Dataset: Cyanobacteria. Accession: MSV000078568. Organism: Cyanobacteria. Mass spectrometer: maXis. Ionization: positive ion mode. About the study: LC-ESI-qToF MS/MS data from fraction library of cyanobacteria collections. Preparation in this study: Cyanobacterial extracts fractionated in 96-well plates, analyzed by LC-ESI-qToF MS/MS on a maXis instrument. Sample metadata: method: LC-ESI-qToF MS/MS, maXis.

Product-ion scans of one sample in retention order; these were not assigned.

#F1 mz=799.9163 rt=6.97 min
86.863 <0.71> 143.047 <0.68> 167.079 <1.00> 211.210 <0.66> 304.146 <0.66> 412.145 <0.68> 796.485 <0.80> 797.190 <0.72> 797.241 <0.70> 798.389 <0.75>

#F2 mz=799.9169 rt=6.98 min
158.969 <0.45> 167.080 <0.60> 287.168 <0.45> 440.049 <0.69> 469.277 <1.00> 474.153 <0.45> 571.294 <0.45> 796.250 <0.50> 797.202 <0.64> 797.267 <0.54>

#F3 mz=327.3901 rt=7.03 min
100.078 <0.44> 119.085 <0.67> 136.975 <0.43> 157.038 <0.48> 169.095 <0.42> 199.155 <0.40> 282.922 <0.45> 286.308 <1.00> 305.188 <0.45> 325.214 <0.39>

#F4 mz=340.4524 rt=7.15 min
129.091 <0.96> 147.120 <0.58> 205.096 <0.58> 222.944 <0.57> 243.754 <0.57> 250.132 <0.60> 257.103 <0.57> 280.259 <1.00> 298.274 <0.74> 303.117 <0.59>

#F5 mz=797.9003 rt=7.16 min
167.082 <1.00> 343.215 <0.76> 410.052 <0.71> 412.122 <0.88> 414.141 <0.76> 469.275 <0.69> 473.156 <0.74> 569.289 <0.67> 795.556 <0.80> 796.198 <0.57>

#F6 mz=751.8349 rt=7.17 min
257.217 <0.28> 333.198 <0.23> 405.183 <0.26> 412.130 <0.25> 441.240 <1.00> 442.247 <0.21> 479.197 <0.25> 551.285 <0.25> 749.092 <0.20> 749.211 <0.23>

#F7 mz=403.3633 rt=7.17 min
124.125 <0.07> 127.011 <0.11> 128.064 <0.07> 162.991 <0.07> 196.044 <0.10> 281.109 <0.07> 308.297 <0.09> 321.239 <1.00> 322.244 <0.19> 401.166 <0.10>

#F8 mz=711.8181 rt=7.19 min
175.112 <0.16> 191.144 <0.17> 257.210 <0.25> 275.199 <0.54> 349.242 <0.26> 531.404 <1.00> 532.410 <0.44> 549.413 <0.69> 550.415 <0.32> 710.131 <0.13>

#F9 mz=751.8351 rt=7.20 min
257.207 <0.12> 293.218 <0.13> 333.205 <0.11> 441.244 <1.00> 442.247 <0.37> 551.282 <0.30> 552.278 <0.29> 589.423 <0.18> 748.301 <0.11> 749.456 <0.28>

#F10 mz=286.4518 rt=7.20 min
93.068 <0.19> 105.066 <0.20> 113.060 <0.21> 215.144 <0.21> 220.926 <0.28> 221.945 <0.26> 233.121 <0.20> 268.315 <0.24> 284.297 <0.46> 284.329 <1.00>

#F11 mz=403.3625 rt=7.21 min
103.087 <0.08> 163.996 <0.08> 204.163 <0.08> 270.034 <0.09> 273.248 <0.09> 321.239 <1.00> 322.242 <0.52> 335.181 <0.09> 338.120 <0.09> 401.165 <0.12>

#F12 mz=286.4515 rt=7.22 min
96.047 <0.21> 108.102 <0.20> 158.060 <0.20> 173.101 <0.23> 178.162 <0.20> 247.090 <0.22> 251.980 <0.20> 265.096 <0.20> 266.156 <0.21> 284.331 <1.00>

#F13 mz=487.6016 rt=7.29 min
107.082 <0.67> 144.034 <0.68> 167.083 <0.70> 169.098 <0.70> 225.250 <0.64> 292.160 <0.65> 337.204 <0.63> 410.875 <0.64> 450.071 <0.75> 485.288 <1.00>

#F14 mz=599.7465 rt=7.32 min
181.051 <0.75> 185.081 <0.76> 295.079 <0.85> 411.266 <0.76> 487.808 <0.81> 491.251 <0.75> 502.173 <0.82> 571.165 <0.82> 597.171 <0.86> 597.273 <1.00>

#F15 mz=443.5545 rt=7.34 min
95.084 <1.00> 147.112 <0.71> 247.083 <0.73> 253.039 <0.77> 283.123 <0.97> 293.059 <0.73> 335.651 <0.74> 343.670 <0.74> 382.138 <0.77> 385.225 <0.74>

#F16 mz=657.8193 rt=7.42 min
235.126 <0.46> 247.129 <0.33> 252.083 <0.28> 349.076 <0.33> 462.417 <0.25> 518.199 <0.35> 649.787 <0.26> 655.145 <1.00> 656.151 <0.89> 656.228 <0.26>

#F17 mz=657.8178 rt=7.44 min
188.101 <0.27> 264.170 <0.24> 377.097 <0.25> 465.562 <0.26> 482.431 <0.44> 579.755 <0.23> 654.137 <0.39> 655.140 <0.58> 655.274 <0.26> 656.149 <1.00>

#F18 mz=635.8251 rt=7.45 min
109.101 <0.16> 179.175 <0.16> 387.396 <0.19> 405.406 <0.62> 406.410 <0.15> 423.414 <0.18> 441.430 <0.22> 442.440 <0.15> 459.438 <1.00> 460.440 <0.57>

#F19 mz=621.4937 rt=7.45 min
115.017 <0.15> 132.983 <0.16> 160.979 <0.15> 311.105 <0.45> 313.106 <0.48> 315.135 <0.26> 316.105 <0.19> 587.173 <0.26> 619.183 <1.00> 619.269 <0.18>

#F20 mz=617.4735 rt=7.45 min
143.038 <0.28> 311.104 <1.00> 312.110 <0.38> 313.104 <0.47> 345.070 <0.37> 349.095 <0.38> 583.193 <0.35> 583.237 <0.31> 615.153 <0.55> 615.353 <0.29>

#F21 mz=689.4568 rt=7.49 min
105.070 <0.47> 347.064 <0.48> 383.039 <0.53> 655.138 <0.89> 686.415 <0.54> 687.089 <1.00> 687.127 <0.77> 687.140 <0.67> 687.222 <0.52> 687.433 <0.66>

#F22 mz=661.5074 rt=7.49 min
105.070 <0.21> 120.077 <0.20> 165.105 <0.22> 315.134 <0.21> 317.138 <0.21> 569.753 <0.19> 623.198 <0.29> 625.200 <0.21> 658.491 <0.21> 659.172 <1.00>

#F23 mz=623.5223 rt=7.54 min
313.104 <0.21> 315.134 <0.40> 317.121 <0.20> 317.163 <0.21> 553.257 <0.20> 589.243 <0.49> 599.709 <0.19> 621.111 <0.22> 621.195 <1.00> 621.438 <0.21>

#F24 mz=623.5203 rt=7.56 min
119.081 <0.16> 133.099 <0.15> 315.136 <0.19> 317.137 <0.19> 351.106 <0.16> 551.244 <0.17> 585.228 <0.23> 587.237 <0.27> 591.275 <0.16> 621.201 <1.00>

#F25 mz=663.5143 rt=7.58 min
127.015 <0.11> 175.056 <0.11> 264.166 <0.12> 318.137 <0.13> 353.109 <0.23> 355.107 <0.13> 587.221 <0.13> 628.284 <0.11> 660.165 <0.30> 661.177 <1.00>

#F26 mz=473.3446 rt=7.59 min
139.030 <0.24> 141.044 <0.22> 245.058 <1.00> 246.061 <0.29> 247.055 <0.75> 444.098 <0.32> 445.105 <0.18> 446.096 <0.54> 447.104 <0.18> 471.109 <0.28>

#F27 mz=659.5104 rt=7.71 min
315.138 <0.22> 317.136 <0.19> 351.113 <0.10> 353.110 <0.08> 587.226 <0.12> 621.207 <0.14> 623.207 <0.17> 625.201 <0.19> 656.151 <0.12> 657.183 <1.00>

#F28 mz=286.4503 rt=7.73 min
107.063 <0.71> 159.134 <0.76> 197.086 <1.00> 220.932 <0.64> 243.130 <0.71> 247.230 <0.64> 267.193 <0.74> 275.221 <0.88> 284.091 <0.95> 284.291 <0.83>

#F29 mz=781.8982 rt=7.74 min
441.032 <0.41> 469.274 <1.00> 470.280 <0.52> 553.300 <0.72> 766.290 <0.30> 779.114 <0.42> 779.203 <0.53> 779.283 <0.32> 779.504 <0.31> 780.226 <0.62>

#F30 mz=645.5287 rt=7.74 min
157.104 <0.40> 158.100 <0.42> 158.120 <0.44> 178.075 <0.49> 237.166 <0.40> 247.123 <0.68> 339.142 <0.56> 341.142 <0.60> 523.817 <0.42> 643.176 <1.00>

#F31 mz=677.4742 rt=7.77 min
201.047 <0.41> 273.188 <0.52> 333.103 <0.33> 339.157 <0.35> 674.108 <0.32> 674.183 <0.43> 675.129 <1.00> 675.255 <0.35> 675.778 <0.35> 677.476 <0.44>

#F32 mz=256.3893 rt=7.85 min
142.035 <0.86> 158.922 <0.89> 159.969 <0.88> 172.164 <0.89> 177.052 <0.93> 189.164 <0.81> 202.993 <1.00> 229.125 <0.79> 238.923 <0.84> 251.914 <0.79>

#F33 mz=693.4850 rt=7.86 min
105.070 <0.33> 391.129 <0.21> 619.170 <0.38> 653.129 <0.19> 655.150 <0.23> 657.166 <0.23> 659.163 <0.23> 690.102 <0.29> 690.160 <0.24> 691.143 <1.00>

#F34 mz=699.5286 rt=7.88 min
317.131 <0.18> 354.102 <0.17> 355.147 <0.21> 391.124 <0.18> 393.136 <0.17> 625.224 <0.15> 661.191 <0.27> 663.202 <0.22> 696.159 <0.37> 697.180 <1.00>

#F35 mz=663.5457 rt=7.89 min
317.131 <0.27> 318.141 <0.18> 319.144 <0.13> 353.151 <0.20> 356.116 <0.17> 588.227 <0.13> 624.199 <0.19> 627.171 <0.26> 660.174 <0.25> 661.181 <1.00>

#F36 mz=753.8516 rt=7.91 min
189.041 <0.43> 199.108 <0.43> 408.200 <0.46> 441.241 <0.55> 714.193 <0.42> 750.148 <0.39> 751.133 <1.00> 751.184 <0.64> 752.110 <0.61> 752.164 <0.38>

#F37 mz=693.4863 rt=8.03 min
349.097 <0.23> 351.087 <0.39> 389.130 <0.49> 619.175 <0.23> 621.183 <0.23> 655.162 <0.24> 657.161 <0.26> 659.160 <0.40> 661.167 <0.24> 691.123 <1.00>

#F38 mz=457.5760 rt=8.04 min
143.088 <0.88> 172.072 <0.67> 193.106 <0.63> 259.108 <0.67> 325.289 <1.00> 352.162 <0.67> 377.276 <0.64> 422.110 <0.68> 424.185 <0.85> 455.651 <0.81>

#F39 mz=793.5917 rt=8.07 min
723.505 <0.45> 755.220 <0.34> 757.220 <0.53> 759.212 <0.47> 759.483 <0.59> 760.225 <0.34> 760.480 <0.40> 761.469 <0.41> 790.131 <0.46> 791.194 <1.00>

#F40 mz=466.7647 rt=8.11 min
128.062 <0.54> 159.117 <0.52> 194.932 <0.64> 337.121 <0.55> 398.909 <0.57> 420.683 <0.50> 423.919 <0.66> 425.918 <1.00> 425.973 <0.62> 427.918 <0.76>

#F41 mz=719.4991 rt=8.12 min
375.115 <0.10> 377.108 <0.08> 381.045 <0.07> 411.109 <0.07> 413.070 <0.06> 430.917 <0.05> 685.095 <0.06> 687.193 <0.06> 716.126 <0.18> 717.142 <1.00>

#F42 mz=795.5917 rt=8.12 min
373.104 <0.11> 490.066 <0.16> 611.462 <0.10> 634.465 <0.12> 709.420 <0.12> 759.202 <0.11> 761.204 <0.13> 791.187 <0.12> 792.194 <0.18> 793.192 <1.00>

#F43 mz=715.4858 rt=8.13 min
105.068 <0.23> 157.103 <0.32> 169.103 <0.22> 373.095 <0.24> 377.114 <0.23> 591.785 <0.22> 681.166 <0.58> 712.187 <0.38> 712.229 <0.31> 713.112 <1.00>

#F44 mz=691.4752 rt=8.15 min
315.135 <0.27> 349.102 <0.30> 355.148 <0.23> 389.123 <0.30> 653.146 <0.33> 655.156 <0.36> 657.161 <0.43> 688.199 <0.31> 689.112 <1.00> 689.185 <0.61>

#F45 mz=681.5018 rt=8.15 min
341.152 <0.35> 375.109 <0.26> 377.115 <0.34> 645.173 <0.25> 647.217 <0.44> 649.214 <0.54> 678.140 <0.30> 679.154 <1.00> 679.225 <0.47> 679.261 <0.34>

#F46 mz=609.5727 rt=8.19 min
478.228 <0.49> 479.232 <0.46> 503.241 <0.84> 515.237 <0.65> 521.246 <0.50> 531.236 <1.00> 550.249 <0.89> 551.262 <0.58> 560.233 <0.84> 591.259 <0.89>

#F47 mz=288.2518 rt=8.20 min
91.036 <0.07> 108.085 <0.08> 114.008 <0.08> 161.055 <0.14> 179.068 <0.09> 190.147 <0.09> 252.131 <0.08> 266.166 <0.09> 275.194 <0.07> 286.309 <1.00>

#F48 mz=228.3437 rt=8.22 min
128.954 <0.45> 145.927 <1.00> 163.942 <0.41> 169.025 <0.33> 199.130 <0.40> 211.065 <0.37>

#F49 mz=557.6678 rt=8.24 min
148.066 <0.20> 220.091 <0.23> 361.313 <0.17> 493.339 <0.20> 495.355 <0.31> 496.346 <0.33> 505.952 <0.17> 525.366 <1.00> 526.360 <0.28> 527.381 <0.49>

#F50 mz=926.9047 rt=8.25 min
172.025 <0.52> 493.153 <0.43> 614.294 <0.38> 794.320 <0.40> 876.425 <0.42> 877.413 <0.40> 908.431 <1.00> 909.499 <0.40> 910.430 <0.51> 923.032 <0.40>

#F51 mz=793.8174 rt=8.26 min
491.119 <0.16> 667.410 <0.14> 757.223 <0.18> 790.170 <0.24> 791.177 <0.60> 791.325 <0.17> 791.420 <1.00> 791.496 <0.21> 792.054 <0.16> 792.186 <0.31>

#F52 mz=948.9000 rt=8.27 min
224.060 <0.66> 316.052 <0.76> 673.284 <0.72> 747.324 <0.99> 848.342 <0.83> 849.312 <0.80> 856.370 <0.78> 933.405 <0.64> 945.259 <1.00> 946.294 <0.63>

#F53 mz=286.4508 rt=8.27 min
147.128 <0.44> 156.804 <0.53> 162.115 <0.58> 218.063 <0.52> 219.895 <0.46> 223.203 <0.44> 244.232 <0.45> 271.162 <1.00> 272.176 <0.40> 280.173 <0.60>

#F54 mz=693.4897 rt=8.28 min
105.068 <0.36> 353.102 <0.29> 387.085 <0.31> 389.117 <0.44> 391.126 <0.30> 655.148 <0.50> 657.158 <0.56> 659.157 <0.32> 662.209 <0.30> 691.137 <1.00>

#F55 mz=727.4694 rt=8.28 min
387.115 <0.64> 389.126 <0.49> 657.186 <0.40> 689.119 <0.72> 691.125 <0.50> 724.067 <0.83> 724.175 <0.71> 725.092 <1.00> 725.170 <0.94> 727.460 <0.49>

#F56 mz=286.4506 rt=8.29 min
135.116 <0.55> 202.256 <0.44> 220.939 <1.00> 221.947 <0.46> 238.028 <0.67> 245.147 <0.45> 250.138 <0.64> 268.303 <0.61> 280.175 <0.64> 284.092 <0.45>

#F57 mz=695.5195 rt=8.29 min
155.059 <0.26> 387.108 <0.23> 389.128 <0.31> 621.191 <0.23> 623.191 <0.27> 657.158 <0.38> 660.174 <0.27> 663.217 <0.22> 692.140 <0.23> 693.143 <1.00>

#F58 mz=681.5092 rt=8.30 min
105.067 <0.43> 192.067 <0.25> 341.151 <0.35> 343.150 <0.25> 643.194 <0.36> 645.191 <0.50> 646.195 <0.28> 647.208 <0.40> 649.209 <0.28> 679.158 <1.00>

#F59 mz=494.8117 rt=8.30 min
154.107 <0.59> 217.159 <0.56> 226.952 <0.77> 237.083 <0.51> 242.277 <0.55> 288.920 <1.00> 311.754 <0.60> 425.156 <0.67> 430.902 <0.52> 458.151 <0.50>

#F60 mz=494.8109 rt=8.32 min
141.050 <0.51> 163.112 <0.55> 220.931 <0.53> 226.946 <0.99> 286.114 <0.54> 288.919 <1.00> 386.103 <0.49> 407.111 <0.59> 413.264 <0.57> 492.181 <0.50>

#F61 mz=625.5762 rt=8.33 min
451.211 <0.69> 466.243 <0.64> 493.259 <0.51> 503.242 <1.00> 521.249 <0.48> 537.249 <0.45> 538.260 <0.65> 547.225 <0.68> 565.242 <0.53> 566.243 <0.45>

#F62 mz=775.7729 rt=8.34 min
391.124 <0.22> 393.122 <0.21> 582.489 <0.21> 741.187 <0.23> 744.265 <0.22> 773.114 <0.42> 773.186 <0.50> 773.326 <0.23> 773.391 <1.00> 774.204 <0.28>

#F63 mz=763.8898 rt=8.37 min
311.259 <0.53> 453.136 <0.83> 585.461 <0.59> 689.131 <0.69> 760.121 <0.74> 760.242 <0.64> 761.140 <1.00> 761.190 <0.68> 762.177 <0.99> 762.354 <0.60>

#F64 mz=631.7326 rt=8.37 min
157.100 <0.58> 203.051 <0.86> 391.144 <0.56> 404.786 <0.58> 429.265 <0.63> 597.180 <0.77> 613.406 <0.69> 614.406 <0.87> 629.261 <1.00> 629.305 <0.71>

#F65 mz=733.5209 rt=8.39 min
387.115 <0.17> 389.129 <0.19> 391.131 <0.21> 424.095 <0.16> 425.088 <0.18> 659.149 <0.17> 695.174 <0.25> 730.110 <0.18> 730.148 <0.38> 731.159 <1.00>

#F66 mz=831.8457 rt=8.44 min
759.481 <0.71> 760.474 <0.41> 767.404 <0.23> 797.185 <0.33> 827.534 <0.22> 828.180 <0.32> 828.585 <0.24> 829.157 <1.00> 830.156 <0.74> 830.282 <0.19>

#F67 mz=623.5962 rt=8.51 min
486.202 <0.39> 515.238 <0.44> 531.238 <0.56> 549.247 <0.49> 550.250 <0.75> 551.260 <1.00> 553.471 <0.51> 559.231 <0.59> 560.231 <0.38> 605.272 <0.53>

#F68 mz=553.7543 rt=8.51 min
159.114 <0.69> 162.143 <0.59> 177.137 <0.63> 180.091 <0.63> 247.884 <0.72> 287.138 <0.60> 290.170 <0.65> 352.890 <0.59> 419.186 <1.00> 534.707 <0.59>

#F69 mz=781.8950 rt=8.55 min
419.069 <0.44> 469.280 <0.31> 473.071 <0.31> 479.136 <0.39> 603.448 <0.30> 704.209 <0.30> 779.124 <0.50> 779.225 <0.44> 779.488 <1.00> 780.181 <0.34>

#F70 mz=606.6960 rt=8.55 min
295.224 <0.28> 476.179 <0.28> 515.237 <0.28> 531.238 <0.45> 559.231 <0.28> 591.258 <1.00> 592.273 <0.31> 603.400 <0.30> 604.234 <0.32> 604.439 <0.32>

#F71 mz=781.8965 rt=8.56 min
405.158 <0.37> 469.274 <0.34> 525.357 <0.28> 603.453 <0.33> 779.015 <0.29> 779.132 <0.47> 779.180 <0.83> 779.487 <1.00> 780.138 <0.51> 780.208 <0.62>

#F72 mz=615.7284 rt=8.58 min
228.158 <0.48> 280.134 <0.43> 280.281 <0.47> 360.072 <0.44> 528.224 <0.42> 544.477 <0.41> 601.290 <0.56> 612.924 <0.45> 613.248 <1.00> 613.336 <0.47>

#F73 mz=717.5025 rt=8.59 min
375.091 <0.29> 647.185 <0.38> 679.148 <0.36> 681.175 <0.48> 683.185 <0.98> 684.181 <0.30> 714.251 <0.32> 715.123 <1.00> 715.228 <0.49> 715.275 <0.33>

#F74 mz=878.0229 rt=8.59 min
152.108 <0.58> 155.097 <0.47> 201.128 <0.51> 207.086 <0.46> 210.906 <0.55> 219.154 <0.54> 319.222 <0.50> 807.523 <0.47> 875.180 <1.00> 875.212 <0.94>

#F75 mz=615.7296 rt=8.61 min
399.181 <0.50> 418.206 <0.46> 536.166 <0.71> 577.706 <0.50> 612.421 <0.68> 613.200 <0.49> 613.251 <0.92> 613.325 <0.76> 613.435 <0.48> 613.463 <1.00>

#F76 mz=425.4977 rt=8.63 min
93.069 <0.88> 145.041 <0.81> 161.126 <1.00> 288.915 <0.97> 324.136 <0.88> 380.680 <0.88> 385.173 <0.86> 386.201 <0.82> 408.063 <0.97> 423.758 <0.98>

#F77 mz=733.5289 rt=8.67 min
125.106 <0.36> 389.134 <0.16> 423.081 <0.19> 425.105 <0.19> 433.189 <0.16> 729.198 <0.17> 730.149 <0.26> 730.230 <0.16> 731.165 <1.00> 731.427 <0.18>

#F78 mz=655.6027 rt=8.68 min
450.232 <0.58> 505.224 <0.96> 528.201 <0.57> 577.746 <0.84> 581.228 <0.60> 611.262 <0.60> 637.293 <0.83> 638.304 <0.59> 653.250 <1.00> 653.331 <0.64>

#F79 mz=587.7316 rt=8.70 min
268.196 <0.64> 411.361 <0.78> 512.192 <0.69> 534.155 <0.72> 550.227 <0.73> 551.464 <1.00> 556.222 <0.67> 584.873 <0.80> 585.376 <0.91> 586.201 <0.80>

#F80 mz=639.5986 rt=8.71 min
337.025 <0.51> 393.087 <0.68> 466.231 <0.68> 467.246 <0.51> 493.257 <0.85> 521.253 <0.75> 538.254 <0.80> 539.266 <0.56> 565.239 <0.69> 637.302 <1.00>

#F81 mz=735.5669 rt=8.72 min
125.105 <0.26> 265.038 <0.22> 431.150 <0.21> 431.187 <0.20> 433.171 <0.22> 697.145 <0.41> 699.128 <0.25> 732.253 <0.28> 733.171 <1.00> 733.454 <0.46>

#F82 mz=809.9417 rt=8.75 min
313.269 <0.66> 497.309 <1.00> 807.179 <0.74> 807.232 <0.63> 807.329 <0.82> 808.161 <0.52> 808.206 <0.57> 808.251 <0.67> 808.347 <0.52> 808.390 <0.63>

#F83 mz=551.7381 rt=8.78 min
134.096 <0.89> 158.931 <0.81> 179.105 <0.79> 231.026 <1.00> 325.191 <0.87> 334.092 <0.77> 382.091 <0.76> 504.498 <0.95> 542.682 <0.84> 543.243 <0.86>

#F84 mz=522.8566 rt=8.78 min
143.042 <0.65> 163.077 <0.58> 230.183 <0.71> 270.308 <0.71> 320.860 <1.00> 463.322 <0.77> 481.328 <0.84> 507.488 <0.60> 516.701 <0.66> 521.197 <0.95>

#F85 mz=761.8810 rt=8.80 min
111.093 <0.70> 181.094 <0.70> 417.155 <0.50> 419.155 <0.46> 421.070 <0.47> 758.161 <1.00> 759.045 <0.46> 759.159 <0.72> 760.181 <0.53> 760.254 <0.58>

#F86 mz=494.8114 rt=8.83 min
117.070 <0.90> 144.072 <0.95> 161.126 <0.82> 177.108 <0.84> 197.228 <1.00> 239.058 <0.98> 288.926 <0.93> 362.679 <0.84> 369.288 <0.87> 455.303 <0.87>

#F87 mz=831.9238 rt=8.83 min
171.119 <0.39> 231.096 <0.51> 459.251 <0.99> 464.533 <0.37> 488.186 <0.40> 497.300 <0.54> 768.309 <0.39> 793.199 <1.00> 795.187 <0.67> 829.185 <0.69>

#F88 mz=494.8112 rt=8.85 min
141.027 <0.93> 157.078 <0.85> 173.074 <0.82> 217.057 <0.82> 225.163 <1.00> 243.284 <0.82> 288.926 <0.90> 377.106 <0.92> 420.113 <0.83> 471.852 <0.83>

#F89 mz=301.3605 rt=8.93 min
101.058 <0.25> 149.131 <0.23> 222.107 <0.23> 239.233 <0.32> 240.246 <0.23> 257.245 <0.62> 258.249 <1.00> 259.255 <0.31> 260.263 <0.27> 283.712 <0.23>

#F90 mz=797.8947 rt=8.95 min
313.278 <0.35> 380.261 <0.33> 441.246 <0.38> 469.279 <0.52> 761.496 <0.42> 794.523 <0.32> 795.200 <0.50> 795.478 <0.41> 795.524 <1.00> 796.152 <0.34>

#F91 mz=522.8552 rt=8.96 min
125.114 <0.61> 156.056 <0.73> 196.067 <0.71> 234.221 <0.61> 250.247 <0.74> 264.262 <0.95> 446.115 <0.67> 459.247 <0.62> 489.480 <0.73> 521.303 <1.00>

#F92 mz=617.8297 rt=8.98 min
90.050 <0.28> 165.113 <0.41> 189.123 <0.29> 424.877 <0.30> 478.090 <0.30> 492.239 <0.27> 614.142 <0.43> 614.896 <0.27> 615.425 <1.00> 616.234 <0.38>

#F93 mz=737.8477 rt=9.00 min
125.104 <0.45> 180.070 <0.34> 226.941 <0.44> 285.236 <0.41> 377.097 <0.34> 441.247 <1.00> 561.466 <0.38> 735.293 <0.40> 735.467 <0.89> 736.195 <0.37>

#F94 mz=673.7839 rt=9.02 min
197.116 <0.41> 297.296 <0.37> 500.475 <0.37> 639.904 <0.29> 657.446 <0.34> 670.218 <0.32> 670.289 <1.00> 671.298 <0.68> 671.453 <0.31> 672.249 <0.35>

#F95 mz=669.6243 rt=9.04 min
165.100 <0.94> 506.207 <0.72> 551.255 <0.65> 552.251 <0.63> 568.267 <0.72> 626.177 <0.64> 651.280 <0.62> 666.258 <1.00> 667.313 <0.68> 667.393 <0.87>

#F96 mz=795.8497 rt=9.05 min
133.100 <0.32> 792.199 <0.41> 792.239 <0.37> 793.134 <0.35> 793.167 <0.46> 793.241 <0.50> 793.498 <0.25> 793.555 <1.00> 794.231 <0.39> 794.285 <0.36>

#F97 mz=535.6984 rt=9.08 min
376.217 <0.35> 405.203 <0.36> 435.248 <1.00> 436.259 <0.43> 447.216 <0.60> 448.220 <0.40> 462.238 <0.43> 493.340 <0.45> 507.272 <0.93> 533.260 <0.45>

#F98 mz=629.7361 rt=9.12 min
51.907 <0.79> 113.032 <0.76> 195.097 <1.00> 305.244 <0.76> 339.107 <0.76> 385.200 <0.90> 498.700 <0.73> 550.277 <0.81> 568.423 <0.83> 619.751 <0.76>

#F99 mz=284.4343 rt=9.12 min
111.116 <0.33> 157.123 <0.19> 167.141 <0.24> 172.172 <0.28> 177.163 <0.48> 247.244 <0.43> 248.244 <0.21> 265.247 <1.00> 268.296 <0.19> 281.812 <0.18>

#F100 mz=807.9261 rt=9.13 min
125.105 <0.45> 275.201 <0.24> 313.278 <0.28> 333.196 <0.28> 334.206 <0.22> 497.311 <1.00> 498.303 <0.26> 551.278 <0.29> 804.486 <0.29> 805.145 <0.31>
